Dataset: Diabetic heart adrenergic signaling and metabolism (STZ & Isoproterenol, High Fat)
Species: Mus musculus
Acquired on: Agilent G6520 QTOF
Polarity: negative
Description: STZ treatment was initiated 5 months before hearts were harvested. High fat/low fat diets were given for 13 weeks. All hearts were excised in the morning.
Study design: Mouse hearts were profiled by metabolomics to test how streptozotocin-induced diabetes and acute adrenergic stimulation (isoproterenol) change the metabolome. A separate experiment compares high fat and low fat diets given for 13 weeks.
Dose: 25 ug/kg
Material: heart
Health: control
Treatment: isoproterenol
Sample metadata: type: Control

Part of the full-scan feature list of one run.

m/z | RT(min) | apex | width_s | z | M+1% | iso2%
829.524 | 3.70 | 1.4e3 | 19 | - | - | -
479.157 | 3.70 | 1.3e3 | 32 | - | - | -
168.981 | 3.70 | 8.1e2 | 12 | - | - | -
499.345 | 3.72 | 1.1e3 | 13 | - | - | -
776.462 | 3.72 | 9.8e2 | 9 | - | - | -
734.381 | 3.72 | 8.1e2 | 13 | - | - | -
959.608 | 3.72 | 7.7e2 | 10 | - | - | -
409.220 | 3.73 | 2.1e3 | 16 | - | - | -
191.171 | 3.73 | 2.0e3 | 13 | - | - | -
229.185 | 3.73 | 1.6e3 | 14 | - | - | -
175.141 | 3.73 | 1.4e3 | 13 | - | - | -
986.564 | 3.73 | 1.3e3 | 20 | - | - | -
325.293 | 3.73 | 1.2e3 | 16 | - | - | -
735.388 | 3.73 | 9.4e2 | 14 | - | - | -
361.293 | 3.73 | 8.9e2 | 13 | - | - | -
285.244 | 3.75 | 3.0e3 | 12 | - | - | -
511.305 | 3.75 | 1.7e3 | 12 | 1 | 30 | -
733.370 | 3.75 | 9.8e2 | 16 | - | - | -
858.504 | 3.75 | 9.3e2 | 46 | - | - | -
367.212 | 3.77 | 2.7e3 | 20 | 1 | 34 | -
828.520 | 3.77 | 2.2e3 | 32 | - | - | -
385.179 | 3.77 | 2.2e3 | 12 | - | - | -
283.097 | 3.77 | 1.3e3 | 9 | - | - | -
195.060 | 3.77 | 1.2e3 | 13 | - | - | -
193.113 | 3.77 | 9.0e2 | 10 | - | - | -
171.093 | 3.77 | 8.6e2 | 20 | - | - | -
1158.770 | 3.78 | 3.7e3 | 13 | 1 | 58 | 46
901.548 | 3.78 | 2.3e3 | 44 | 1 | 46 | -
775.433 | 3.78 | 1.6e3 | 26 | 1 | 53 | -
982.410 | 3.78 | 8.9e2 | 24 | - | - | -
177.155 | 3.78 | 8.7e2 | 16 | - | - | -
926.455 | 3.78 | 8.1e2 | 8 | - | - | -
325.203 | 3.80 | 3.4e3 | 14 | - | - | -
875.531 | 3.80 | 1.6e3 | 48 | - | - | -
744.448 | 3.80 | 1.2e3 | 17 | - | - | -
860.516 | 3.82 | 3.8e3 | 40 | 1 | 57 | -
383.300 | 3.82 | 8.8e2 | 12 | - | - | -
893.536 | 3.82 | 8.4e2 | 47 | - | - | -
924.462 | 3.83 | 2.4e3 | 51 | - | - | -
736.487 | 3.83 | 8.8e2 | 18 | - | - | -
991.921 | 3.83 | 8.1e2 | 17 | - | - | -
339.193 | 3.85 | 3.5e3 | 19 | - | - | -
874.528 | 3.85 | 3.1e3 | 47 | - | - | -
319.249 | 3.85 | 2.0e3 | 11 | - | - | -
311.148 | 3.85 | 1.1e3 | 14 | - | - | -
359.111 | 3.85 | 8.6e2 | 10 | - | - | -
960.612 | 3.85 | 8.0e2 | 21 | - | - | -
485.297 | 3.87 | 1.5e3 | 9 | - | - | -
231.199 | 3.87 | 1.2e3 | 13 | - | - | -
767.492 | 3.87 | 1.1e3 | 20 | - | - | -
299.242 | 3.87 | 1.1e3 | 6 | - | - | -
588.446 | 3.88 | 3.5e3 | 23 | 1 | 40 | 18
1132.756 | 3.88 | 2.5e3 | 13 | 1 | 73 | 65
259.230 | 3.88 | 2.4e3 | 15 | 1 | 24 | -
341.204 | 3.88 | 2.0e3 | 8 | - | - | -
1138.805 | 3.88 | 1.3e3 | 12 | 1 | 70 | 37
397.310 | 3.88 | 8.1e2 | 12 | - | - | -
922.461 | 3.90 | 2.9e3 | 47 | 1 | 51 | -
289.051 | 3.90 | 1.6e3 | 20 | - | - | -
796.498 | 3.90 | 1.4e3 | 23 | - | - | -
211.068 | 3.90 | 1.0e3 | 7 | - | - | -
258.221 | 3.90 | 8.7e2 | 6 | - | - | -
357.257 | 3.90 | 8.3e2 | 5 | - | - | -
489.322 | 3.92 | 1.2e3 | 12 | - | - | -
687.387 | 3.92 | 1.1e3 | 20 | - | - | -
1159.954 | 3.92 | 1.0e3 | 59 | - | - | -
632.464 | 3.92 | 9.9e2 | 8 | - | - | -
1130.743 | 3.92 | 9.7e2 | 13 | - | - | -
391.267 | 3.92 | 8.5e2 | 18 | - | - | -
900.544 | 3.93 | 3.8e3 | 48 | - | - | -
363.308 | 3.93 | 1.5e3 | 17 | - | - | -
925.463 | 3.93 | 1.1e3 | 52 | - | - | -
775.508 | 3.93 | 1.1e3 | 16 | - | - | -
1135.775 | 3.93 | 9.0e2 | 15 | 1 | 70 | -
481.264 | 3.95 | 2.1e3 | 15 | 1 | 38 | -
345.233 | 3.95 | 1.2e3 | 13 | - | - | -
463.304 | 3.97 | 1.3e3 | 9 | - | - | -
289.204 | 3.98 | 1.7e3 | 9 | - | - | -
343.212 | 3.98 | 1.5e3 | 7 | - | - | -
379.224 | 3.98 | 1.4e3 | 12 | - | - | -
377.218 | 4.00 | 3.4e3 | 18 | - | - | -
685.372 | 4.00 | 1.9e3 | 21 | - | - | -
491.296 | 4.00 | 1.2e3 | 17 | - | - | -
846.510 | 4.00 | 1.0e3 | 10 | - | - | -
592.341 | 4.00 | 9.2e2 | 20 | - | - | -
248.964 | 4.00 | 9.1e2 | 14 | - | - | -
263.226 | 4.00 | 8.4e2 | 12 | - | - | -
161.037 | 4.02 | 2.6e3 | 40 | - | - | -
583.448 | 4.02 | 2.2e3 | 13 | 1 | 41 | -
463.308 | 4.02 | 1.6e3 | 13 | - | - | -
379.217 | 4.02 | 1.1e3 | 10 | - | - | -
585.463 | 4.02 | 1.1e3 | 13 | - | - | -
846.525 | 4.02 | 1.1e3 | 13 | - | - | -
491.290 | 4.02 | 1.0e3 | 11 | - | - | -
818.504 | 4.02 | 8.5e2 | 9 | - | - | -
298.268 | 4.03 | 2.3e3 | 13 | - | - | -
794.526 | 4.03 | 1.5e3 | 28 | - | - | -
632.471 | 4.03 | 1.5e3 | 15 | 1 | 45 | -
829.515 | 4.03 | 1.3e3 | 25 | - | - | -
131.027 | 4.03 | 1.2e3 | 38 | - | - | -
789.511 | 4.03 | 1.1e3 | 67 | - | - | -
687.380 | 4.03 | 1.0e3 | 16 | - | - | -
420.293 | 4.03 | 9.9e2 | 14 | - | - | -
581.435 | 4.05 | 2.8e3 | 11 | 1 | 51 | -
337.181 | 4.05 | 2.2e3 | 15 | - | - | -
271.227 | 4.05 | 1.4e3 | 15 | - | - | -
839.498 | 4.05 | 1.2e3 | 18 | - | - | -
798.502 | 4.05 | 9.4e2 | 30 | - | - | -
1107.748 | 4.05 | 9.0e2 | 16 | - | - | -
959.593 | 4.05 | 7.9e2 | 6 | - | - | -
373.213 | 4.05 | 7.7e2 | 12 | - | - | -
315.198 | 4.07 | 3.3e3 | 6 | - | - | -
418.277 | 4.07 | 2.2e3 | 13 | - | - | -
822.513 | 4.07 | 1.4e3 | 45 | - | - | -
261.212 | 4.07 | 1.3e3 | 15 | - | - | -
378.222 | 4.07 | 1.1e3 | 8 | - | - | -
764.499 | 4.07 | 8.8e2 | 26 | - | - | -
457.264 | 4.08 | 1.7e3 | 11 | - | - | -
318.995 | 4.08 | 1.5e3 | 43 | - | - | -
465.113 | 4.08 | 9.6e2 | 8 | - | - | -
107.029 | 4.08 | 8.8e2 | 22 | - | - | -
1070.747 | 4.08 | 7.7e2 | 8 | - | - | -
369.104 | 4.10 | 2.2e3 | 55 | - | - | -
1106.742 | 4.10 | 1.4e3 | 16 | - | - | -
319.214 | 4.10 | 1.3e3 | 10 | - | - | -
557.434 | 4.10 | 1.3e3 | 8 | - | - | -
1082.743 | 4.10 | 1.3e3 | 19 | 1 | 76 | -
352.212 | 4.10 | 7.8e2 | 11 | - | - | -
745.473 | 4.12 | 2.3e3 | 26 | - | - | -
826.492 | 4.12 | 1.9e3 | 24 | - | - | -
202.992 | 4.12 | 1.5e3 | 8 | - | - | -
686.374 | 4.12 | 1.2e3 | 16 | - | - | -
717.447 | 4.12 | 1.1e3 | 17 | - | - | -
219.031 | 4.12 | 1.1e3 | 24 | - | - | -
273.173 | 4.12 | 1.0e3 | 8 | - | - | -
902.550 | 4.12 | 8.9e2 | 22 | - | - | -
776.487 | 4.12 | 8.1e2 | 11 | - | - | -
850.504 | 4.13 | 2.2e3 | 13 | 1 | 53 | -
95.008 | 4.13 | 1.7e3 | 69 | - | - | -
642.530 | 4.13 | 1.1e3 | 25 | - | - | -
298.131 | 4.13 | 1.1e3 | 19 | - | - | -
143.027 | 4.15 | 2.8e3 | 43 | - | - | -
101.018 | 4.15 | 1.8e3 | 42 | - | - | -
1198.179 | 4.15 | 1.8e3 | 13 | - | - | -
352.317 | 4.15 | 1.1e3 | 11 | - | - | -
1060.755 | 4.15 | 7.9e2 | 10 | 1 | 78 | -
743.455 | 4.17 | 3.7e3 | 29 | 1 | 54 | -
351.207 | 4.17 | 3.1e3 | 13 | 1 | 30 | -
435.279 | 4.17 | 2.3e3 | 12 | 1 | 38 | -
283.016 | 4.17 | 1.8e3 | 6 | - | - | -
71.010 | 4.18 | 1.9e3 | 39 | - | - | -
828.512 | 4.18 | 1.9e3 | 18 | - | - | -
433.260 | 4.18 | 9.5e2 | 8 | - | - | -
764.493 | 4.18 | 9.0e2 | 14 | - | - | -
335.205 | 4.18 | 8.2e2 | 9 | - | - | -
359.206 | 4.18 | 8.2e2 | 42 | - | - | -
351.312 | 4.20 | 3.0e3 | 18 | - | - | -
850.513 | 4.20 | 2.2e3 | 29 | 1 | 53 | -
827.491 | 4.20 | 1.1e3 | 24 | - | - | -
869.520 | 4.20 | 8.8e2 | 53 | - | - | -
297.127 | 4.22 | 2.7e3 | 36 | - | - | -
467.302 | 4.22 | 2.2e3 | 12 | 1 | 33 | -
298.239 | 4.22 | 1.7e3 | 9 | - | - | -
176.033 | 4.22 | 1.5e3 | 6 | - | - | -
797.502 | 4.22 | 1.3e3 | 22 | - | - | -
661.373 | 4.22 | 1.3e3 | 11 | 1 | 57 | -
344.215 | 4.22 | 1.3e3 | 22 | - | - | -
947.604 | 4.22 | 1.2e3 | 44 | 1 | 49 | -
85.024 | 4.23 | 3.3e3 | 64 | - | - | -
1174.182 | 4.23 | 2.1e3 | 10 | - | - | -
775.491 | 4.23 | 1.2e3 | 11 | - | - | -
319.217 | 4.23 | 1.1e3 | 5 | - | - | -
326.299 | 4.23 | 9.9e2 | 15 | - | - | -
212.077 | 4.23 | 8.7e2 | 8 | - | - | -
683.571 | 4.23 | 7.7e2 | 7 | - | - | -
239.118 | 4.25 | 2.6e3 | 17 | - | - | -
876.542 | 4.25 | 1.5e3 | 36 | 1 | 59 | -
359.104 | 4.25 | 1.1e3 | 25 | - | - | -
824.508 | 4.25 | 8.8e2 | 39 | - | - | -
601.214 | 4.25 | 8.6e2 | 49 | - | - | -
872.531 | 4.25 | 7.7e2 | 23 | - | - | -
836.515 | 4.25 | 7.7e2 | 27 | - | - | -
198.065 | 4.27 | 2.9e3 | 37 | - | - | -
263.191 | 4.27 | 1.2e3 | 10 | - | - | -
195.130 | 4.27 | 1.2e3 | 17 | - | - | -
325.296 | 4.28 | 3.0e3 | 23 | - | - | -
146.075 | 4.28 | 9.4e2 | 13 | - | - | -
313.208 | 4.30 | 1.3e3 | 12 | - | - | -
210.065 | 4.30 | 1.1e3 | 30 | - | - | -
255.122 | 4.31 | 3.8e3 | 18 | - | - | -
174.022 | 4.31 | 2.0e3 | 28 | - | - | -
465.132 | 4.33 | 1.7e3 | 25 | - | - | -
830.512 | 4.33 | 9.9e2 | 22 | 1 | 54 | -
182.066 | 4.33 | 9.1e2 | 14 | - | - | -
555.142 | 4.33 | 8.7e2 | 10 | - | - | -
853.511 | 4.33 | 7.9e2 | 40 | 1 | 78 | -
271.214 | 4.35 | 2.7e3 | 13 | 1 | 21 | -
283.018 | 4.35 | 1.9e3 | 14 | - | - | -
804.501 | 4.36 | 1.6e3 | 25 | 1 | 51 | -
557.267 | 4.36 | 1.4e3 | 18 | - | - | -
